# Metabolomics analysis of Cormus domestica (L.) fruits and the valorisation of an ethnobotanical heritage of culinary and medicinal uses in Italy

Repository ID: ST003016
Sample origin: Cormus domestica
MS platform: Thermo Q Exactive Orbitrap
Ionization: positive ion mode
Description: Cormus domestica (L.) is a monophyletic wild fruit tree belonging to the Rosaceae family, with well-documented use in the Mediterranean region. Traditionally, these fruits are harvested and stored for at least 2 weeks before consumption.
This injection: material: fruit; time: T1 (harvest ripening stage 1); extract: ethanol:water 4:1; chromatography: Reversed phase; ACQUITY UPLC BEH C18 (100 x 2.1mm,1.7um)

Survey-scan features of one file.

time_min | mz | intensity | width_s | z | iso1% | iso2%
5.08 | 325.162 | 1.1e6 | 8 | - | - | -
5.09 | 455.131 | 1.7e6 | 3 | 1 | 21 | -
5.09 | 501.128 | 1.1e6 | 3 | 1 | 23 | -
5.10 | 237.110 | 2.0e6 | 4 | - | - | -
5.10 | 299.183 | 1.1e6 | 3 | - | - | -
5.11 | 257.042 | 1.3e6 | 10 | - | - | -
5.11 | 153.055 | 9.9e5 | 25 | - | - | -
5.12 | 357.152 | 1.4e6 | 8 | - | - | -
5.13 | 213.146 | 1.2e6 | 3 | - | - | -
5.13 | 295.115 | 1.1e6 | 8 | - | - | -
5.13 | 355.173 | 1.1e6 | 6 | 1 | 19 | -
5.13 | 341.157 | 4.0e6 | 5 | 1 | 18 | -
5.13 | 279.120 | 3.2e6 | 3 | 1 | 13 | -
5.14 | 575.210 | 5.5e6 | 2 | 1 | 29 | 6
5.14 | 267.120 | 5.2e6 | 4 | 1 | 12 | -
5.14 | 283.151 | 4.8e6 | 3 | 1 | 14 | -
5.14 | 278.211 | 4.7e6 | 3 | 1 | 19 | -
5.14 | 570.254 | 2.4e6 | 3 | 1 | 27 | -
5.14 | 290.196 | 1.2e6 | 3 | - | - | -
5.14 | 379.100 | 3.3e6 | 3 | 1 | 21 | -
5.14 | 405.173 | 2.0e6 | 3 | 1 | 20 | -
5.14 | 231.050 | 1.0e6 | 3 | - | - | -
5.15 | 374.144 | 2.4e6 | 3 | 1 | 19 | -
5.15 | 253.141 | 1.1e6 | 6 | - | - | -
5.15 | 218.139 | 2.4e6 | 3 | 1 | 11 | -
5.15 | 137.096 | 1.5e6 | 5 | - | - | -
5.15 | 201.112 | 1.2e6 | 3 | - | - | -
5.15 | 246.170 | 1.1e6 | 3 | - | - | -
5.16 | 223.094 | 8.3e6 | 3 | 1 | 11 | -
5.16 | 239.089 | 2.0e6 | 3 | 1 | 13 | -
5.16 | 197.117 | 1.9e6 | 4 | - | - | -
5.16 | 215.128 | 1.2e6 | 3 | - | - | -
5.16 | 481.262 | 3.9e6 | 2 | 1 | 23 | -
5.16 | 294.191 | 3.9e6 | 3 | 1 | 13 | -
5.16 | 476.306 | 1.7e6 | 2 | 1 | 23 | -
5.17 | 495.241 | 1.3e6 | 3 | 1 | 22 | -
5.17 | 266.160 | 1.2e6 | 3 | - | - | -
5.17 | 279.170 | 1.8e6 | 3 | 1 | 23 | -
5.17 | 143.034 | 1.4e6 | 9 | - | - | -
5.17 | 153.034 | 1.2e6 | 201 | - | - | -
5.17 | 273.076 | 1.1e6 | 3 | - | - | -
5.17 | 509.220 | 1.1e6 | 3 | 1 | 22 | -
5.19 | 309.131 | 2.4e6 | 5 | 1 | 16 | -
5.20 | 169.086 | 2.8e6 | 9 | 1 | 10 | -
5.20 | 517.225 | 1.6e6 | 3 | 1 | 23 | -
5.20 | 297.131 | 2.0e6 | 4 | 1 | 13 | -
5.21 | 207.099 | 1.4e6 | 9 | - | - | -
5.21 | 227.128 | 3.2e6 | 3 | 1 | 12 | -
5.21 | 579.171 | 2.5e6 | 3 | 1 | 33 | -
5.21 | 121.101 | 2.2e6 | 4 | 1 | 11 | -
5.21 | 411.199 | 1.5e6 | 4 | 1 | 22 | -
5.21 | 209.153 | 1.2e6 | 4 | - | - | -
5.21 | 127.075 | 1.2e6 | 3 | - | - | -
5.21 | 389.217 | 1.0e6 | 3 | - | - | -
5.21 | 601.153 | 1.0e6 | 2 | 1 | 27 | -
5.22 | 364.196 | 3.3e6 | 3 | 1 | 17 | -
5.22 | 249.112 | 7.7e6 | 3 | 1 | 15 | -
5.22 | 167.107 | 6.1e6 | 3 | 1 | 11 | -
5.22 | 575.210 | 2.7e6 | 3 | 1 | 31 | -
5.22 | 202.144 | 1.2e6 | 3 | - | - | -
5.22 | 570.254 | 1.1e6 | 3 | 1 | 39 | -
5.24 | 357.152 | 1.7e6 | 4 | 1 | 19 | -
5.25 | 461.199 | 4.9e6 | 3 | 1 | 21 | -
5.25 | 213.109 | 3.8e6 | 3 | 1 | 10 | -
5.25 | 219.102 | 1.3e6 | 3 | - | - | -
5.25 | 109.101 | 9.9e6 | 3 | 1 | 9 | -
5.25 | 127.112 | 3.9e6 | 3 | 1 | 9 | -
5.25 | 290.196 | 3.5e6 | 5 | 1 | 12 | -
5.25 | 177.054 | 3.0e6 | 3 | 1 | 10 | -
5.25 | 209.081 | 1.5e6 | 3 | - | - | -
5.25 | 333.058 | 1.2e6 | 3 | - | - | -
5.25 | 307.175 | 1.1e6 | 3 | - | - | -
5.26 | 324.202 | 1.3e6 | 3 | - | - | -
5.27 | 279.170 | 2.6e6 | 3 | 1 | 23 | -
5.27 | 262.165 | 1.8e6 | 7 | 1 | 14 | -
5.27 | 127.075 | 1.5e6 | 4 | - | - | -
5.27 | 285.131 | 5.1e6 | 3 | 1 | 13 | -
5.27 | 345.152 | 2.3e6 | 4 | 1 | 16 | -
5.27 | 337.162 | 1.0e6 | 3 | - | - | -
5.28 | 207.138 | 2.6e6 | 3 | 1 | 16 | -
5.28 | 495.183 | 2.1e6 | 3 | 1 | 25 | -
5.28 | 473.201 | 2.0e6 | 3 | 1 | 24 | -
5.28 | 265.141 | 1.0e6 | 5 | - | - | -
5.29 | 253.104 | 2.3e6 | 3 | 1 | 12 | -
5.30 | 197.117 | 2.4e6 | 3 | 1 | 11 | -
5.30 | 219.099 | 1.5e6 | 3 | - | - | -
5.30 | 281.099 | 1.2e6 | 3 | - | - | -
5.30 | 181.083 | 2.1e6 | 4 | - | - | -
5.30 | 295.151 | 1.6e6 | 5 | 1 | 18 | -
5.30 | 143.034 | 1.3e6 | 3 | - | - | -
5.30 | 523.346 | 9.9e5 | 4 | 1 | 34 | -
5.30 | 491.320 | 9.9e5 | 4 | 1 | 27 | -
5.31 | 313.162 | 7.9e6 | 3 | 1 | 16 | -
5.32 | 261.110 | 1.3e6 | 5 | - | - | -
5.32 | 225.112 | 1.2e6 | 3 | - | - | -
5.32 | 265.104 | 2.2e6 | 3 | 1 | 13 | -
5.34 | 149.060 | 1.6e6 | 3 | - | - | -
5.35 | 213.146 | 2.0e6 | 5 | 1 | 11 | -
5.35 | 359.763 | 1.1e6 | 2 | 2 | 38 | -
5.35 | 348.773 | 2.3e6 | 3 | 2 | 46 | -
5.35 | 136.989 | 2.0e6 | 201 | - | - | -
5.36 | 369.152 | 2.7e6 | 3 | 1 | 16 | -
5.36 | 196.003 | 2.4e6 | 201 | - | - | -
5.36 | 470.370 | 1.5e6 | 3 | 1 | 26 | -
5.36 | 498.401 | 1.7e6 | 3 | 1 | 28 | -
5.37 | 525.288 | 2.9e6 | 2 | 1 | 26 | -
5.37 | 239.089 | 1.8e6 | 3 | - | - | -
5.37 | 520.333 | 1.6e6 | 2 | 1 | 27 | -
5.37 | 215.128 | 1.1e6 | 5 | - | - | -
5.37 | 157.086 | 9.9e5 | 4 | - | - | -
5.37 | 219.101 | 2.3e6 | 3 | 1 | 16 | -
5.37 | 232.154 | 2.3e6 | 3 | 1 | 11 | -
5.37 | 260.185 | 2.1e6 | 4 | 1 | 15 | -
5.38 | 181.122 | 1.3e6 | 11 | - | - | -
5.38 | 143.034 | 1.3e6 | 1 | - | - | -
5.38 | 539.267 | 9.8e5 | 3 | 1 | 23 | -
5.38 | 173.985 | 2.3e6 | 6 | - | - | -
5.39 | 197.078 | 1.8e6 | 4 | - | - | -
5.39 | 195.062 | 1.3e6 | 3 | - | - | -
5.39 | 357.152 | 1.7e6 | 3 | 1 | 16 | -
5.40 | 285.131 | 3.9e6 | 3 | 1 | 14 | -
5.40 | 503.209 | 2.5e6 | 3 | 1 | 21 | -
5.40 | 337.162 | 1.1e6 | 4 | - | - | -
5.40 | 267.120 | 3.4e6 | 3 | 1 | 13 | -
5.40 | 343.136 | 1.7e6 | 3 | 1 | 17 | -
5.40 | 287.146 | 1.5e6 | 6 | - | - | -
5.40 | 461.144 | 1.0e6 | 3 | 1 | 28 | -
5.40 | 417.173 | 9.7e5 | 3 | - | - | -
5.41 | 221.114 | 2.1e6 | 5 | 1 | 12 | -
5.41 | 211.094 | 2.0e6 | 6 | - | - | -
5.42 | 311.146 | 2.5e6 | 3 | 1 | 16 | 16
5.42 | 341.157 | 2.9e6 | 4 | 1 | 16 | -
5.42 | 297.131 | 1.2e6 | 5 | - | - | -
5.43 | 143.034 | 1.3e6 | 3 | - | - | -
5.44 | 584.438 | 2.0e6 | 3 | 1 | 35 | -
5.44 | 292.723 | 3.6e6 | 3 | 2 | 34 | -
5.44 | 281.099 | 2.3e6 | 3 | 1 | 13 | -
5.45 | 401.157 | 1.3e6 | 3 | - | - | -
5.45 | 134.996 | 5.1e6 | 43 | - | - | -
5.46 | 453.173 | 4.1e6 | 3 | 1 | 22 | -
5.46 | 115.039 | 1.5e6 | 8 | - | - | -
5.46 | 257.172 | 1.4e6 | 3 | - | - | -
5.46 | 371.167 | 3.8e6 | 4 | 1 | 19 | -
5.46 | 246.170 | 2.9e6 | 4 | 1 | 11 | -
5.46 | 274.201 | 2.5e6 | 4 | 1 | 15 | -
5.46 | 229.143 | 2.3e6 | 4 | 1 | 13 | -
5.46 | 448.217 | 2.2e6 | 3 | 1 | 23 | -
5.46 | 327.141 | 1.5e6 | 11 | 1 | 17 | -
5.46 | 193.122 | 1.2e6 | 4 | - | - | -
5.46 | 211.133 | 1.2e6 | 5 | - | - | -
5.47 | 143.034 | 1.3e6 | 4 | - | - | -
5.47 | 411.199 | 1.0e6 | 7 | - | - | -
5.47 | 369.152 | 1.9e6 | 3 | 1 | 16 | -
5.50 | 268.041 | 1.9e6 | 3 | 2 | 26 | -
5.50 | 303.050 | 8.7e6 | 3 | 1 | 16 | -
5.50 | 951.179 | 1.6e6 | 3 | 1 | 47 | -
5.50 | 339.141 | 1.5e6 | 4 | 1 | 16 | -
5.50 | 482.259 | 1.3e6 | 3 | 1 | 24 | -
5.50 | 272.542 | 1.1e6 | 4 | 2 | 25 | -
5.51 | 115.039 | 1.4e6 | 4 | - | - | -
5.51 | 267.159 | 1.2e6 | 3 | - | - | -
5.51 | 301.034 | 9.6e5 | 3 | - | - | -
5.52 | 260.185 | 4.3e6 | 3 | 1 | 14 | -
5.52 | 232.154 | 2.2e6 | 4 | 1 | 13 | -
5.52 | 97.065 | 1.4e6 | 4 | - | - | -
5.52 | 215.128 | 1.2e6 | 4 | - | - | -
5.52 | 313.162 | 7.2e6 | 3 | 1 | 14 | -
5.52 | 173.985 | 2.1e6 | 4 | - | - | -
5.52 | 207.099 | 1.2e6 | 11 | - | - | -
5.52 | 289.164 | 1.2e6 | 3 | - | - | -
5.54 | 281.136 | 1.8e6 | 6 | 1 | 12 | -
5.55 | 345.152 | 3.9e6 | 3 | 1 | 15 | -
5.55 | 569.314 | 1.9e6 | 3 | 1 | 25 | -
5.55 | 200.143 | 1.4e6 | 3 | - | - | -
5.55 | 143.034 | 1.4e6 | 2 | - | - | -
5.55 | 258.170 | 1.1e6 | 4 | - | - | -
5.55 | 564.359 | 1.1e6 | 3 | 1 | 26 | -
5.55 | 286.201 | 1.0e6 | 3 | - | - | -
5.55 | 325.057 | 1.6e6 | 3 | 2 | 28 | -
5.56 | 599.197 | 2.2e6 | 3 | 1 | 31 | -
5.56 | 621.179 | 1.4e6 | 3 | 1 | 36 | -
5.57 | 371.167 | 5.6e6 | 3 | 1 | 17 | -
5.57 | 325.126 | 1.2e6 | 4 | 1 | 18 | -
5.58 | 135.117 | 4.8e6 | 4 | 1 | 11 | -
5.59 | 153.127 | 1.8e6 | 6 | - | - | -
5.59 | 115.039 | 1.4e6 | 7 | - | - | -
5.59 | 243.076 | 1.7e6 | 3 | - | - | -
5.59 | 129.091 | 1.2e6 | 4 | - | - | -
5.60 | 249.109 | 2.6e6 | 4 | 1 | 11 | -
5.60 | 271.151 | 2.6e6 | 4 | 1 | 12 | -
5.60 | 235.094 | 1.5e6 | 3 | - | - | -
5.60 | 424.278 | 1.1e6 | 3 | 1 | 20 | -
5.60 | 399.199 | 1.1e6 | 5 | - | - | -
5.60 | 211.094 | 3.0e6 | 4 | 1 | 11 | -
5.62 | 134.996 | 5.5e6 | 26 | - | - | -
5.62 | 341.157 | 4.9e6 | 6 | 1 | 18 | -
5.62 | 263.125 | 2.3e6 | 5 | 1 | 14 | -
5.63 | 459.126 | 3.2e6 | 3 | 1 | 23 | -
5.63 | 336.201 | 1.1e6 | 4 | - | - | -
5.64 | 295.151 | 8.4e6 | 3 | 1 | 14 | -
5.64 | 437.144 | 4.2e6 | 3 | 1 | 24 | -
5.64 | 332.258 | 1.3e6 | 3 | 1 | 23 | -
5.64 | 318.227 | 1.3e6 | 3 | - | - | -
5.64 | 339.767 | 1.1e6 | 3 | 2 | 43 | -
5.64 | 255.159 | 1.1e6 | 4 | - | - | -
5.65 | 277.141 | 2.2e6 | 3 | 1 | 15 | -
5.65 | 169.122 | 3.7e6 | 16 | 1 | 13 | -
5.67 | 83.085 | 2.6e6 | 3 | - | - | -
5.67 | 487.215 | 2.6e6 | 4 | 1 | 21 | -
5.67 | 444.244 | 2.4e6 | 3 | 1 | 18 | -
5.67 | 229.075 | 5.7e6 | 3 | 1 | 11 | -
5.67 | 449.199 | 4.0e6 | 3 | 1 | 21 | -
5.67 | 253.041 | 2.4e6 | 3 | - | - | -
5.67 | 324.201 | 1.9e6 | 3 | 1 | 16 | -
5.67 | 245.047 | 1.7e6 | 3 | - | - | -
5.67 | 255.038 | 1.2e6 | 3 | - | - | -
5.67 | 207.159 | 1.2e6 | 10 | - | - | -
5.67 | 345.131 | 1.1e6 | 4 | - | - | -
5.68 | 195.099 | 7.6e6 | 3 | 1 | 10 | -
5.68 | 405.314 | 2.5e6 | 3 | 2 | 43 | -
5.68 | 371.167 | 1.7e6 | 8 | 1 | 18 | -
5.68 | 352.233 | 1.6e6 | 4 | 1 | 17 | -
5.68 | 416.305 | 1.3e6 | 3 | 2 | 53 | -
5.68 | 387.199 | 1.0e6 | 9 | - | - | -
5.68 | 265.152 | 8.5e6 | 3 | 1 | 13 | -
5.68 | 243.170 | 4.2e6 | 3 | 1 | 14 | -
5.70 | 229.141 | 6.5e6 | 10 | 1 | 11 | -
5.70 | 493.225 | 3.5e6 | 3 | 1 | 24 | -
5.70 | 471.243 | 1.5e6 | 3 | 1 | 23 | -
5.70 | 143.034 | 1.3e6 | 5 | - | - | -
5.70 | 173.153 | 1.5e6 | 4 | - | - | -
5.71 | 213.146 | 4.3e6 | 4 | 1 | 10 | -
5.71 | 115.039 | 1.5e6 | 5 | - | - | -
5.71 | 427.157 | 1.3e6 | 3 | - | - | -
5.72 | 279.157 | 1.1e6 | 4 | - | - | -
5.72 | 613.340 | 1.1e6 | 2 | 1 | 28 | -
5.73 | 461.178 | 2.0e6 | 3 | 1 | 23 | -
5.74 | 141.091 | 1.9e6 | 71 | - | - | -
5.74 | 359.131 | 1.1e6 | 3 | - | - | -
5.74 | 292.227 | 4.0e6 | 3 | 1 | 18 | -
5.74 | 249.110 | 3.7e6 | 4 | 1 | 10 | -
5.74 | 325.162 | 1.3e6 | 19 | - | - | -
5.74 | 261.110 | 9.6e5 | 3 | - | - | -
5.75 | 227.128 | 2.3e6 | 4 | 1 | 14 | -
5.75 | 162.991 | 1.6e6 | 207 | - | - | -
5.76 | 328.259 | 9.3e6 | 3 | 1 | 18 | -
5.76 | 281.172 | 1.2e6 | 8 | - | - | -
5.76 | 267.120 | 2.3e6 | 5 | 1 | 14 | -
5.76 | 318.227 | 1.5e6 | 3 | 1 | 19 | -
5.77 | 331.154 | 1.1e6 | 3 | - | - | -
5.77 | 545.199 | 3.0e6 | 3 | 1 | 28 | -
5.77 | 173.117 | 1.5e6 | 4 | - | - | -
5.77 | 197.078 | 1.4e6 | 9 | - | - | -
5.77 | 103.075 | 1.3e6 | 79 | - | - | -
5.77 | 345.169 | 1.2e6 | 3 | - | - | -
5.77 | 221.117 | 1.2e6 | 3 | - | - | -
5.77 | 540.244 | 1.0e6 | 3 | - | - | -
5.78 | 155.106 | 3.7e6 | 4 | 1 | 12 | -
5.78 | 127.112 | 3.5e6 | 4 | 1 | 9 | -
5.78 | 99.080 | 2.1e6 | 4 | - | - | -
5.78 | 275.052 | 1.4e6 | 3 | - | - | -
5.78 | 262.201 | 3.2e6 | 3 | 1 | 13 | -
5.78 | 187.133 | 1.9e6 | 4 | - | - | -
5.79 | 431.167 | 3.3e6 | 3 | 1 | 25 | -
5.79 | 697.522 | 1.7e6 | 2 | 1 | 35 | -
5.79 | 155.070 | 1.3e6 | 4 | - | - | -
5.79 | 211.097 | 9.8e5 | 3 | - | - | -
5.80 | 360.255 | 5.7e6 | 3 | 2 | 36 | -
5.80 | 219.123 | 5.5e6 | 3 | 1 | 10 | -
5.80 | 355.172 | 4.7e6 | 5 | 1 | 17 | -
5.80 | 173.081 | 2.5e6 | 3 | - | - | -
5.80 | 201.112 | 2.3e6 | 3 | - | - | -
5.80 | 127.075 | 1.5e6 | 4 | - | - | -
5.80 | 137.060 | 1.2e6 | 4 | - | - | -
5.80 | 163.075 | 3.4e6 | 4 | 1 | 10 | -
5.80 | 131.049 | 2.2e6 | 3 | - | - | -
5.81 | 153.127 | 2.8e6 | 4 | 1 | 11 | -
5.81 | 323.146 | 2.6e6 | 4 | 1 | 15 | -
5.81 | 173.985 | 2.3e6 | 17 | - | - | -
5.81 | 397.125 | 1.6e6 | 3 | 1 | 24 | -
5.81 | 343.173 | 1.2e6 | 5 | - | - | -
5.81 | 517.225 | 3.3e6 | 3 | 1 | 24 | -
5.81 | 512.270 | 1.2e6 | 3 | 1 | 23 | -
5.82 | 415.157 | 2.4e6 | 3 | 1 | 20 | -
5.83 | 233.115 | 2.0e6 | 6 | 1 | 13 | -
5.83 | 417.118 | 1.4e6 | 3 | 1 | 24 | -
5.83 | 211.133 | 1.4e6 | 7 | - | - | -
5.83 | 265.104 | 1.2e6 | 7 | - | - | -
5.83 | 243.123 | 1.1e6 | 3 | - | - | -
5.84 | 167.104 | 1.5e6 | 3 | - | - | -
5.84 | 267.156 | 1.3e6 | 3 | - | - | -
5.84 | 253.104 | 5.3e6 | 3 | 1 | 12 | -
5.84 | 276.180 | 1.1e6 | 3 | - | - | -
5.84 | 143.034 | 1.1e6 | 4 | - | - | -
5.85 | 389.142 | 1.2e6 | 3 | - | - | -
5.85 | 273.167 | 3.8e6 | 9 | 1 | 12 | -
5.86 | 251.185 | 1.1e6 | 9 | - | - | -
5.86 | 163.133 | 8.9e6 | 4 | 1 | 8 | -
5.86 | 313.162 | 7.0e6 | 3 | 1 | 17 | -
5.86 | 208.190 | 1.6e6 | 4 | - | - | -
5.86 | 107.070 | 1.6e6 | 7 | - | - | -
5.87 | 337.700 | 1.1e6 | 2 | 2 | 31 | -
5.87 | 340.178 | 1.0e6 | 3 | 2 | 34 | -
5.87 | 471.089 | 9.8e5 | 3 | - | - | -
5.88 | 249.112 | 1.9e6 | 3 | 1 | 15 | -
5.88 | 216.159 | 2.9e6 | 3 | 1 | 12 | -
5.88 | 173.985 | 2.3e6 | 8 | - | - | -
5.88 | 115.039 | 1.3e6 | 8 | - | - | -
5.88 | 238.141 | 9.6e5 | 3 | - | - | -
5.88 | 181.029 | 9.6e5 | 171 | - | - | -
5.89 | 126.981 | 2.5e6 | 129 | - | - | -
5.89 | 265.023 | 2.1e6 | 37 | - | - | -
5.89 | 166.985 | 1.3e6 | 105 | - | - | -
5.89 | 207.099 | 1.1e6 | 6 | - | - | -
5.90 | 310.677 | 1.9e6 | 3 | 2 | 29 | -
5.90 | 314.674 | 1.8e6 | 3 | 2 | 36 | -
5.90 | 315.672 | 1.1e6 | 3 | 2 | 57 | -
5.90 | 294.702 | 9.9e5 | 3 | 2 | 46 | -
5.90 | 302.691 | 6.2e6 | 3 | 2 | 39 | -
5.90 | 611.485 | 3.0e6 | 3 | 1 | 37 | -
5.90 | 294.709 | 2.8e6 | 2 | 2 | 34 | -
5.90 | 583.454 | 2.8e6 | 3 | 1 | 29 | -
5.90 | 604.383 | 1.3e6 | 3 | 1 | 34 | -
5.91 | 143.034 | 1.3e6 | 5 | - | - | -
5.91 | 289.071 | 1.6e6 | 3 | 1 | 19 | -
5.92 | 225.148 | 1.1e6 | 4 | - | - | -
5.93 | 295.151 | 8.3e6 | 3 | 1 | 15 | -
5.93 | 275.091 | 7.1e6 | 3 | 1 | 16 | -
5.93 | 459.126 | 3.3e6 | 3 | 1 | 23 | -
5.93 | 257.136 | 3.1e6 | 6 | 1 | 14 | -
5.93 | 271.152 | 1.5e6 | 4 | - | - | -
5.93 | 318.227 | 1.2e6 | 3 | - | - | -
5.93 | 441.173 | 2.5e6 | 3 | 1 | 25 | -
5.93 | 436.217 | 1.6e6 | 3 | 1 | 19 | -
5.93 | 332.258 | 1.5e6 | 3 | 1 | 28 | -
5.93 | 277.141 | 1.4e6 | 5 | - | - | -
5.93 | 396.309 | 1.1e6 | 2 | 2 | 48 | -
5.94 | 289.164 | 3.9e6 | 3 | 1 | 15 | -
5.94 | 461.856 | 1.7e6 | 2 | 2 | 47 | -
5.94 | 99.080 | 1.5e6 | 4 | - | - | -
5.94 | 299.147 | 1.5e6 | 3 | - | - | -
5.94 | 262.201 | 9.7e5 | 3 | - | - | -
5.94 | 239.125 | 6.9e6 | 3 | 1 | 12 | -
5.94 | 151.112 | 3.7e6 | 11 | 1 | 12 | -
5.94 | 169.122 | 3.7e6 | 11 | - | - | -
5.94 | 473.199 | 2.9e6 | 3 | 1 | 22 | -
5.94 | 183.078 | 1.5e6 | 5 | - | - | -
5.94 | 472.847 | 1.2e6 | 2 | 2 | 52 | -
5.94 | 627.241 | 1.2e6 | 3 | 1 | 32 | -
5.95 | 321.131 | 2.2e6 | 3 | 1 | 16 | -
5.96 | 107.085 | 4.4e6 | 22 | 1 | 9 | -
5.97 | 329.157 | 8.7e6 | 4 | 1 | 15 | -
5.97 | 331.172 | 7.5e6 | 3 | 1 | 15 | -
5.97 | 191.104 | 1.3e6 | 10 | - | - | -
5.97 | 307.151 | 1.1e6 | 5 | - | - | -
5.97 | 124.120 | 1.0e6 | 12 | - | - | -
5.97 | 129.127 | 1.8e6 | 3 | - | - | -
5.97 | 111.117 | 1.8e6 | 3 | - | - | -
5.97 | 297.131 | 1.6e6 | 4 | - | - | -
5.98 | 309.167 | 2.1e6 | 3 | 1 | 20 | -
5.98 | 115.039 | 1.3e6 | 5 | - | - | -
5.98 | 173.078 | 9.9e5 | 24 | - | - | -
5.98 | 172.206 | 5.7e6 | 5 | 1 | 11 | -
5.98 | 463.214 | 5.5e6 | 3 | 1 | 23 | -
5.98 | 261.109 | 1.2e6 | 3 | - | - | -
5.99 | 281.172 | 2.5e6 | 3 | 1 | 13 | -
5.99 | 173.985 | 2.4e6 | 6 | - | - | -
5.99 | 161.096 | 1.6e6 | 6 | - | - | -
6.00 | 362.191 | 1.3e6 | 2 | 2 | 38 | -
6.01 | 253.141 | 3.2e6 | 4 | 1 | 13 | -
6.01 | 359.713 | 1.2e6 | 2 | 2 | 37 | -
6.01 | 279.120 | 1.1e6 | 4 | - | - | -
6.01 | 193.131 | 1.1e6 | 4 | - | - | -
6.01 | 171.149 | 4.1e6 | 4 | 1 | 10 | -
6.02 | 353.157 | 2.6e6 | 3 | 1 | 19 | -
6.02 | 149.023 | 1.1e6 | 12 | - | - | -
6.02 | 323.146 | 3.9e6 | 4 | 1 | 15 | -
6.03 | 479.118 | 6.4e6 | 3 | 1 | 25 | 5
6.03 | 242.284 | 3.1e6 | 4 | 1 | 16 | -
6.04 | 317.065 | 2.0e6 | 4 | 1 | 18 | -
6.04 | 481.168 | 9.5e5 | 3 | - | - | -
6.04 | 431.167 | 1.0e6 | 3 | - | - | -
6.05 | 441.173 | 1.9e6 | 3 | 1 | 26 | -
6.05 | 267.120 | 1.6e6 | 5 | 1 | 15 | -
6.05 | 436.217 | 1.2e6 | 3 | - | - | -
6.05 | 625.176 | 4.9e6 | 5 | 1 | 31 | 8
6.05 | 647.158 | 4.8e6 | 5 | 1 | 31 | 8
6.06 | 340.259 | 3.8e6 | 3 | 2 | 45 | -
6.06 | 351.250 | 2.0e6 | 3 | 2 | 40 | -
6.07 | 429.173 | 1.7e6 | 3 | 1 | 21 | -
6.07 | 427.788 | 1.4e6 | 3 | 2 | 49 | -
6.07 | 355.173 | 1.2e6 | 4 | - | - | -
6.08 | 227.128 | 3.2e6 | 4 | 1 | 15 | -
6.08 | 211.133 | 1.5e6 | 5 | - | - | -
6.08 | 353.193 | 1.4e6 | 4 | 1 | 20 | -
6.09 | 147.138 | 3.8e6 | 3 | 1 | 10 | -
6.09 | 311.146 | 3.7e6 | 4 | 1 | 16 | -
6.09 | 393.143 | 3.0e6 | 3 | 1 | 16 | -
6.09 | 153.127 | 2.5e6 | 4 | - | - | -
6.09 | 361.164 | 9.8e5 | 3 | - | - | -
